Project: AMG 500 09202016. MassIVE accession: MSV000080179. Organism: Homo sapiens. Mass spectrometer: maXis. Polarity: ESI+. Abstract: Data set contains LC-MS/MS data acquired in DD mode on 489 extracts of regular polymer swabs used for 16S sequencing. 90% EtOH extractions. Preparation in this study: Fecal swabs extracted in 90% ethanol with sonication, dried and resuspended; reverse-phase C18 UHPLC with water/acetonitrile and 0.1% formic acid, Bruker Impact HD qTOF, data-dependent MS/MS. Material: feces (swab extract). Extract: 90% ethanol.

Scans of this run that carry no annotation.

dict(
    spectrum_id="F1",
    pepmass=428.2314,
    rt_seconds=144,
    moz=[428.2309,426.2244,425.7369,425.2223,358.3867,265.1562,256.1030,221.1366,188.1065,177.1110,175.0923,173.0864,168.1073,164.1044,155.0970,151.0990,146.0944,144.0781,135.1012,133.0847,124.0801,117.0905,103.0394,102.0678,90.0618,89.0584,87.0446,80.0532],
    intensity=[100,3,2,4,2,3,3,3,7,22,4,2,4,4,6,2,13,9,2,48,9,3,2,7,2,62,12,6]
)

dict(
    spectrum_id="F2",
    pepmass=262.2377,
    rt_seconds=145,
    moz=[262.2403,238.0730,233.1256,229.1444,200.2015,190.9633,180.9881,179.9045,174.0723,163.1229,156.1778,151.0777,149.9963,146.1144,138.1105,132.1065,112.0395,88.0733],
    intensity=[100,6,5,6,53,6,8,6,4,4,7,5,9,5,6,11,7,6]
)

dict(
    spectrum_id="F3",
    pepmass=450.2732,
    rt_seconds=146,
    moz=[448.2312,447.7285,433.8635,284.1769,283.1836,251.0799,221.1467,210.1139,188.1062,177.1097,168.9845,166.0918,164.1053,155.0997,146.0932,144.0738,142.0918,137.0481,133.0863,131.0678,130.0864,124.0818,111.0742,102.0672,90.0631,89.0601,87.0425,80.0525],
    intensity=[3,8,3,3,3,3,4,3,5,23,3,6,6,8,4,4,3,5,63,5,4,23,3,36,3,100,10,11]
)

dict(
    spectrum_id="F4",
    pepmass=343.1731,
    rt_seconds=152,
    moz=[343.1708,341.1455,337.9016,323.1826,309.1624,304.0631,271.1298,264.1859,255.0976,218.0935,217.0713,217.0293,211.0098,210.0544,202.0854,201.1684,198.0816,191.9819,190.0861,189.1082,189.0404,131.0818,125.0644,115.0524,113.1140,102.0937,91.0105,86.0967],
    intensity=[100,29,4,5,6,4,6,4,6,5,4,6,4,5,6,5,4,6,4,5,5,6,7,5,4,5,4,5]
)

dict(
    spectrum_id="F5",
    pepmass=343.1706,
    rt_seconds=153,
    moz=[343.1703,341.1997,341.1465,340.1577,297.1417,284.2659,281.1057,256.1695,217.0690,210.1020,207.8485,199.0378,197.0759,195.1160,188.1190,183.0816,169.0304,162.1390,160.1321,160.1164,155.0160,151.1194,141.1609,123.0429,122.0584,120.0527,109.1014,95.0841],
    intensity=[100,5,69,11,8,5,5,8,9,7,7,7,6,8,7,10,6,7,5,5,6,5,6,6,7,8,9,13]
)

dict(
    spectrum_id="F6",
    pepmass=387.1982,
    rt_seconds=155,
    moz=[387.1999,385.2398,385.1854,385.1316,373.0980,365.2002,359.0933,342.0901,341.2107,334.7285,306.2201,305.2489,255.1593,243.0320,217.0969,217.0709,203.0631,190.0837,149.1007,148.1058,141.0688,138.1129,137.0451,127.9517,124.0809,109.0654,89.0574,87.0367],
    intensity=[100,7,10,4,4,5,5,5,5,5,5,5,5,5,4,5,5,5,6,5,5,7,4,7,5,5,6,4]
)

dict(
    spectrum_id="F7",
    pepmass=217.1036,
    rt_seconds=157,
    moz=[217.1047,181.0272,175.1134,171.1582,151.9332,132.1051,121.0681],
    intensity=[100,5,14,10,5,7,11]
)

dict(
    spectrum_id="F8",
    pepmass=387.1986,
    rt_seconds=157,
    moz=[387.2018,385.3367,385.2151,385.1652,346.1057,345.7025,341.1111,336.2316,329.1616,303.1566,279.1467,267.2729,264.0551,259.0418,246.1054,219.0838,177.0430,175.1403,173.9798,173.1223,163.0318,149.0644,147.1179,139.1196,124.0791,121.0607,118.0617,90.0562],
    intensity=[100,22,20,19,26,15,17,13,17,15,14,19,14,13,13,17,13,20,15,15,13,18,13,19,16,21,13,20]
)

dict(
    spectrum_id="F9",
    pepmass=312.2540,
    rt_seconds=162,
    moz=[312.2547,310.2198,310.1788,304.0279,295.1736,294.0464,293.2306,292.7300,276.1548,270.9820,263.1257,254.2127,236.1870,227.1068,219.1080,187.1522,181.9788,181.0986,175.0730,168.1369,168.0699,167.1393,161.1022,158.1160,145.0276,123.1218,120.0662,86.0953],
    intensity=[100,10,8,8,6,6,7,7,6,7,8,5,9,9,6,7,6,6,10,34,8,6,6,6,9,7,7,34]
)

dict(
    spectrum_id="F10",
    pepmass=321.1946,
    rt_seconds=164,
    moz=[321.1946,313.1467,302.1771,291.1794,277.1852,267.0656,262.9990,258.0989,256.1280,252.1763,244.1488,221.1169,219.1020,213.1471,202.1394,201.1375,181.1723,146.9978,138.1241,125.0752,122.9340,121.0862,121.0636,114.0983,107.0711,103.0574,93.0657,81.0700],
    intensity=[79,4,4,4,4,4,5,4,5,4,6,6,3,7,4,100,5,3,3,6,3,5,52,4,4,8,4,4]
)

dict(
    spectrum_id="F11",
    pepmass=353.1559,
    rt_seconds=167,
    moz=[353.1566,351.2181,337.2142,336.0623,333.2023,309.1997,309.1379,305.2286,305.1636,293.1436,291.1174,214.8494,211.1475,210.1860,209.0191,202.0324,196.9885,188.1174,185.1021,151.1106,143.1059,141.0792,134.0960,124.0786,120.0806,91.0509,86.0773,83.0834],
    intensity=[100,12,19,14,13,15,13,12,13,15,11,17,13,14,19,14,12,14,11,16,31,12,13,18,16,17,15,11]
)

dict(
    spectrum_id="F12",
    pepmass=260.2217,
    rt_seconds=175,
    moz=[260.2243,253.8832,247.1282,244.1892,242.2167,241.1798,218.1894,214.2108,209.1129,202.1005,199.1200,198.1172,162.1403,139.1088,138.9881,137.1095,121.0695,99.0786,88.0758],
    intensity=[100,10,10,8,12,11,10,10,8,8,7,10,11,17,10,10,9,9,76]
)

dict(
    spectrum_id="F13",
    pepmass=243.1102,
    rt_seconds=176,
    moz=[226.1786,197.1158,192.0109,190.0714,183.0772,179.1399,175.1467,175.0495,174.0835,171.1174,171.0242,163.0537,161.0449,155.0326,153.0692,146.0550,142.0236,141.0836,137.0471,132.0995,128.9813,121.0638,111.1133,105.0439,104.0219,95.0880,88.0413,83.0871],
    intensity=[100,24,13,23,13,13,14,19,28,14,15,14,18,17,28,16,24,15,18,17,14,44,14,16,13,14,28,14]
)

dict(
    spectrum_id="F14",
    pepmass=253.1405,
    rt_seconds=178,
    moz=[253.1418,222.0071,220.0843,211.0935,204.9380,194.0150,154.1586,149.1253,148.0277,142.0254,137.1318,137.1008,131.0506,80.0580,78.0475],
    intensity=[100,14,17,15,15,12,10,23,21,14,9,9,12,12,9]
)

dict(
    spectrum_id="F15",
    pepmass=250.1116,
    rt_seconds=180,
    moz=[250.1128,231.1170,228.0013,219.1770,216.1316,195.0454,194.0635,182.0470,172.0729,165.0251,164.0937,135.9956,134.0439,121.0976,120.0768,112.0898,99.0813],
    intensity=[100,12,11,8,8,15,13,89,10,8,16,8,23,14,13,17,9]
)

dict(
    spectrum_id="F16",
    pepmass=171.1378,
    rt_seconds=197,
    moz=[171.5815,171.1381],
    intensity=[4,100]
)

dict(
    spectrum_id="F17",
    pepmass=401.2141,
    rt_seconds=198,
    moz=[401.2176,399.2982,399.2726,375.1637,356.1477,353.1698,281.2226,275.1117,274.1219,265.1855,241.1803,228.1791,221.1542,196.1210,182.0786,171.1406,171.1244,171.0100,163.1094,163.0738,161.1363,137.1302,137.0531,134.1020,132.0833,119.0861,109.0983,77.0380],
    intensity=[100,9,7,10,10,8,9,12,7,7,6,7,7,6,7,13,8,12,6,8,10,7,6,7,6,16,6,7]
)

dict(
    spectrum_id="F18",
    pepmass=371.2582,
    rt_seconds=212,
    moz=[371.2571,369.3616,369.2263,355.2601,326.2307,325.2546,323.1086,307.2386,289.1970,239.1793,207.1827,197.1340,166.1516,151.1488,149.0885,147.1150,147.0676,146.1076,145.1037,137.1368,123.0829,121.1042,120.0811,107.0935,105.0673,99.9852,95.0851,86.1000],
    intensity=[100,20,22,25,16,40,18,28,24,16,17,47,17,20,17,51,41,18,26,16,21,25,18,24,30,17,50,16]
)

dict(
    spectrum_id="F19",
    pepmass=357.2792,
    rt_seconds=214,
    moz=[357.2827,355.2573,267.1776,247.1633,243.2096,243.1817,235.1682,221.1654,219.1728,215.1764,213.1068,195.1373,195.0960,193.0601,189.1245,187.1149,183.1003,181.1183,177.0865,172.1251,171.0462,169.0291,147.1198,135.0450,133.0999,107.0844,95.0843,83.9199],
    intensity=[100,14,9,15,11,10,9,14,18,11,9,10,11,11,13,9,9,18,10,13,15,9,18,9,19,10,21,10]
)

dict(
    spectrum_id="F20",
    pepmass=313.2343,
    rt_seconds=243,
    moz=[313.2358,311.2179,304.1211,297.1788,295.2247,294.2171,293.8624,293.2111,292.2290,260.2542,251.1988,247.2090,221.1055,219.1841,209.1186,199.2140,189.1130,169.0694,164.0976,159.0821,154.0925,137.0971,136.9558,131.0511,125.0914,119.0886,115.0701,83.0484],
    intensity=[100,3,2,2,2,13,2,25,2,3,3,2,2,3,2,8,3,5,2,3,3,2,2,2,4,3,2,2]
)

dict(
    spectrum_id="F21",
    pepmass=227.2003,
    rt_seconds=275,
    moz=[227.2013,204.1140,127.0333,98.9377],
    intensity=[100,14,6,5]
)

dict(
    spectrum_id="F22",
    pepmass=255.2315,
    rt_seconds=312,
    moz=[255.2324,201.1768,200.2022,181.1766,177.1043,170.0501,155.0204,152.1703,134.1051,128.0269,118.0543,102.0914,101.1165],
    intensity=[100,3,3,7,15,4,15,10,5,7,12,6,8]
)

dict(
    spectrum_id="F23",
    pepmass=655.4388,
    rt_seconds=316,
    moz=[655.4393,653.5026,653.4315,652.4047,651.4507,375.2041,364.2521,359.3018,337.2755,309.2692,308.2574,307.2598,304.2939,283.2616,256.2350,255.2319,227.1972,205.1101,177.1146,155.1002,134.0896,133.0813,121.0979,103.0465,89.0589,87.0466],
    intensity=[100,1,1,1,1,1,1,1,1,1,1,1,1,1,3,15,1,1,1,1,1,1,1,1,2,1]
)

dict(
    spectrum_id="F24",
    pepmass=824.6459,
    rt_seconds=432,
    moz=[824.6462,821.5390,820.5490,820.5141,648.6317,311.2926,284.2627,283.2594,271.2301,264.2679,255.2291,229.2076,228.2045,227.1998,227.1618,199.1680,171.1362,135.1157,95.0836],
    intensity=[100,2,1,1,1,1,1,2,1,4,3,1,5,40,1,4,3,1,1]
)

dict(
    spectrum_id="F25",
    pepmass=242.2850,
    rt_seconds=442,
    moz=[242.2852,131.0377],
    intensity=[100,10]
)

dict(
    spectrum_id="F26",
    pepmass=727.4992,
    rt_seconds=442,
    moz=[727.4968,725.5258,724.5430,529.3348,527.3220,503.3090,502.3069,501.3032,473.2699,457.2770,443.2987,427.4314,413.2553,319.1341,311.2936,283.2639,228.2066,227.2012,175.1313,157.1201,149.1325,146.1111,124.9995,123.0806,117.0918,115.0752,81.0699,81.0310],
    intensity=[100,1,4,1,1,1,6,18,2,2,1,1,3,2,1,1,1,4,1,1,1,1,1,1,5,1,1,1]
)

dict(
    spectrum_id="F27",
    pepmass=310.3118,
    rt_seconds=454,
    moz=[310.3119,293.3016,292.3002,264.8021,240.2687,226.8854,204.1655,201.0526,83.0841,82.0666],
    intensity=[100,2,17,2,11,6,4,6,5,7]
)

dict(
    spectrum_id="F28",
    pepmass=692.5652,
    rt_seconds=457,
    moz=[692.5679,689.4933,689.4496,651.4869,414.3028,409.9931,406.9225,399.2327,359.0707,313.2693,312.2937,311.2952,311.2558,263.0122,255.2345,233.2014,229.2093,228.2021,227.1999,199.1471,175.1383,174.1424,171.1373,164.1031,146.1072,145.0561,143.1038,124.9878],
    intensity=[100,1,1,1,1,1,1,1,1,1,1,6,1,1,2,1,1,4,42,1,1,1,2,1,1,1,4,1]
)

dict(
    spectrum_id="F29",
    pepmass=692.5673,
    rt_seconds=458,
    moz=[692.5667,690.6174,689.4761,553.5410,465.3509,460.4024,453.4513,415.3083,414.2997,393.3644,381.2562,312.3036,311.2943,284.2652,283.2734,282.2692,255.2273,228.2042,227.1990,199.1675,175.1477,171.1047,163.0895,152.1106,143.1071,119.0871,81.0716,79.0561],
    intensity=[100,2,2,2,1,1,1,2,4,2,1,2,10,2,2,1,1,8,40,2,1,1,1,1,10,2,1,3]
)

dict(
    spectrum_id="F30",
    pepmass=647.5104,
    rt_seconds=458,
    moz=[255.2321,228.2039,227.2005,199.1691],
    intensity=[11,14,100,10]
)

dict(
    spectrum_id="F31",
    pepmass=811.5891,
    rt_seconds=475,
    moz=[811.5898,809.6471,809.5572,808.6510,807.6433,311.2932,310.2770,309.2803,199.1684],
    intensity=[97,100,2,12,3,2,3,5,9]
)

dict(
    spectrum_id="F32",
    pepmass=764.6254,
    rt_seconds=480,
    moz=[764.6255,762.6339,760.6393,435.3637,314.2863,310.2832,309.2821,283.2632,281.2429,281.1641,263.2392,257.2405,256.2352,255.2313,228.2016,227.1976,200.1739,199.1692,184.0735,171.1348,165.1701,151.0765,149.1350,124.9997,117.0128,98.9840,89.0601,87.0423],
    intensity=[100,1,1,1,1,1,1,3,1,1,1,1,3,16,5,15,1,7,1,2,1,1,1,1,1,1,1,2]
)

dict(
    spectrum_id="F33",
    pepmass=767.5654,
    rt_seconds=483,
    moz=[767.5651,765.6239,764.6273,763.6321,485.3056,395.3862,311.2946,310.2847,309.2763,283.2611,255.2362,227.1976,200.1718,199.1675,184.0772,171.1413,133.0880],
    intensity=[100,3,5,1,1,2,5,2,1,1,1,1,1,4,1,1,1]
)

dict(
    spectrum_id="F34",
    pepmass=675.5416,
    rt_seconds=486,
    moz=[256.2357,255.2320,228.2042,227.2005],
    intensity=[18,95,13,100]
)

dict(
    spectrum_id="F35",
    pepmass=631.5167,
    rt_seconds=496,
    moz=[256.2368,255.2313,228.2033,227.2001],
    intensity=[14,97,13,100]
)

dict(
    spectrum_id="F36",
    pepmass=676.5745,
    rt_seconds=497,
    moz=[676.5731,674.5491,673.4510,662.3520,426.3396,396.3835,395.3982,349.2293,315.2251,309.2795,301.1643,280.2649,278.2583,256.2388,255.2342,229.2079,228.1997,227.1997,203.1745,177.0855,174.1314,173.1323,157.1233,150.8878,135.1185,109.0998,104.0691,93.0722],
    intensity=[100,1,2,2,1,2,2,1,1,3,2,1,1,3,16,2,2,21,3,3,1,3,1,2,1,1,2,1]
)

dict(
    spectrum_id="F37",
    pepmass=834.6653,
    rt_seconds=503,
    moz=[834.6677,832.7256,311.2879,310.2813,309.2776,228.2034,227.2004],
    intensity=[44,3,3,19,86,16,100]
)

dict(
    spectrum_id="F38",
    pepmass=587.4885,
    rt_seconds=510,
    moz=[585.3966,311.2958,284.2660,283.2624,256.2350,255.2317,255.1851,228.2019,227.2020,199.1686,177.1631,171.1382],
    intensity=[2,7,4,23,15,100,3,19,72,24,2,5]
)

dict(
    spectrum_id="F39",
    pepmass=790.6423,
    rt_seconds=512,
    moz=[790.6422,595.4172,311.2957,310.2822,309.2785,284.2572,271.2327,255.2327,229.2053,228.2036,227.1993,199.1683,117.0898,109.1014],
    intensity=[41,2,8,15,100,2,3,3,4,15,84,3,3,3]
)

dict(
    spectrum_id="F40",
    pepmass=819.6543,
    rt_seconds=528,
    moz=[312.2974,311.2939,284.2659,283.2622,256.2341,255.2312,228.2037,227.2000],
    intensity=[7,34,16,98,14,100,4,34]
)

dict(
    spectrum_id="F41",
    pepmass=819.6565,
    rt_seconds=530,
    moz=[313.2993,312.2972,311.2939,284.2661,283.2631,256.2346,255.2313,228.2033,227.2001],
    intensity=[2,18,94,7,42,7,41,13,100]
)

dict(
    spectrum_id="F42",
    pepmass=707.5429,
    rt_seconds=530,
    moz=[707.5432,705.6642,705.6072,705.5563,705.5149,705.4629,704.6078,704.5580,704.4636,703.4895,652.0698,507.3618,311.2932,310.2846,283.2654,244.1708,227.2067,209.1094,189.1664],
    intensity=[100,1,1,1,1,1,3,2,1,1,1,1,1,1,1,1,1,1,1]
)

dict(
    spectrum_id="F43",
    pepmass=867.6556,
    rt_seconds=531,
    moz=[867.6534,865.7210,864.7104,863.7024,594.2770,593.2744,592.2643,585.3990,534.2537,533.2557,505.2177,461.2316,460.2250,459.2133,311.2920,310.2826,309.2775,284.2669,283.2599,257.2365,256.2341,255.2319,227.1995],
    intensity=[100,7,17,5,1,3,1,1,1,3,1,1,1,1,3,3,5,1,1,1,3,8,2]
)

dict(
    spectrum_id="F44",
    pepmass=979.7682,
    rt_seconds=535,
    moz=[415.3421,312.2989,311.2935,285.2703,284.2670,283.2630,255.2319],
    intensity=[2,2,10,2,18,100,10]
)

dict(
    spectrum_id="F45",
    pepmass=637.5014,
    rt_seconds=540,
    moz=[637.4993,635.3962,634.5154,634.0263,617.6158,565.1808,519.0156,517.8173,432.2856,311.2873,310.2759,309.2790,284.2937,284.2697,283.2591,281.2256,269.3092,268.2989,266.2928,265.2753,264.2734,228.2069,227.2006,221.2018,185.1126,159.1108,109.1092,95.0903],
    intensity=[100,1,1,1,1,1,1,1,1,2,1,6,1,1,1,1,1,3,1,1,1,1,13,1,1,1,1,1]
)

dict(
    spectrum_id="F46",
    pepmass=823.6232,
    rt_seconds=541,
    moz=[823.6248,821.6932,821.5931,820.6742,819.6147,817.0883,613.5509,587.3405,561.0717,543.3431,332.2145,311.2878,309.2762,307.2584,284.2712,283.2620,282.2427,281.2599,255.2290,233.1785,227.1968,198.1480,175.1328,137.1052,123.1153,121.1037,109.1003,85.1023],
    intensity=[100,6,2,10,1,2,1,1,2,2,2,6,2,3,1,4,1,3,3,1,2,2,2,2,1,2,2,2]
)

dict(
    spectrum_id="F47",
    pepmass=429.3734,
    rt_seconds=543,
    moz=[429.3740,427.3912,233.1527,219.1375,207.1383,205.1222,203.1049,191.1051,189.1269,187.1117,186.1011,177.0894,176.0838,175.1126,167.0952,166.0948,165.0912,164.1167,164.0828,163.1124,159.1152,149.0936,137.0961,136.0856,125.1337,121.0630,109.0985,95.0852],
    intensity=[64,3,4,5,3,10,4,8,5,3,2,10,4,3,3,4,100,5,19,8,3,7,12,4,2,4,4,2]
)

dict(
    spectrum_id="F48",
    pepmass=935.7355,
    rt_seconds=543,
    moz=[415.3443,312.2997,311.2920,284.2655,283.2630,256.2354,255.2325],
    intensity=[2,3,12,20,100,2,13]
)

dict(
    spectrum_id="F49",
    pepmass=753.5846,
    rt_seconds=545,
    moz=[753.5850,751.6329,750.6295,749.6259,312.2964,309.2764,283.2602,256.2349,255.2331,227.2011],
    intensity=[100,1,2,1,1,1,1,1,1,1]
)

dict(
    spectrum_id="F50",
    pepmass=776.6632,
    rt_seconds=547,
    moz=[776.6596,774.6417,774.5829,773.5986,773.5168,773.3187,663.3261,584.3929,497.3481,312.2924,311.2910,310.2819,309.2791,309.1108,296.2894,283.2666,258.2388,256.2317,255.2317,233.1674,227.1997,213.1526,189.8379,165.1030,123.1148,109.1009,98.9820,81.0695],
    intensity=[100,15,3,2,2,2,2,1,2,1,7,4,45,2,1,8,1,7,49,1,7,1,2,2,1,2,2,1]
)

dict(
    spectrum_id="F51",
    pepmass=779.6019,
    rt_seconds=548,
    moz=[779.6035,777.6622,776.6616,775.6436,551.3936,497.3456,311.2959,310.2849,309.2789,284.2729,283.2607,256.2346,255.2297,228.2002,227.2004],
    intensity=[100,11,18,1,1,1,2,2,2,1,1,2,4,1,2]
)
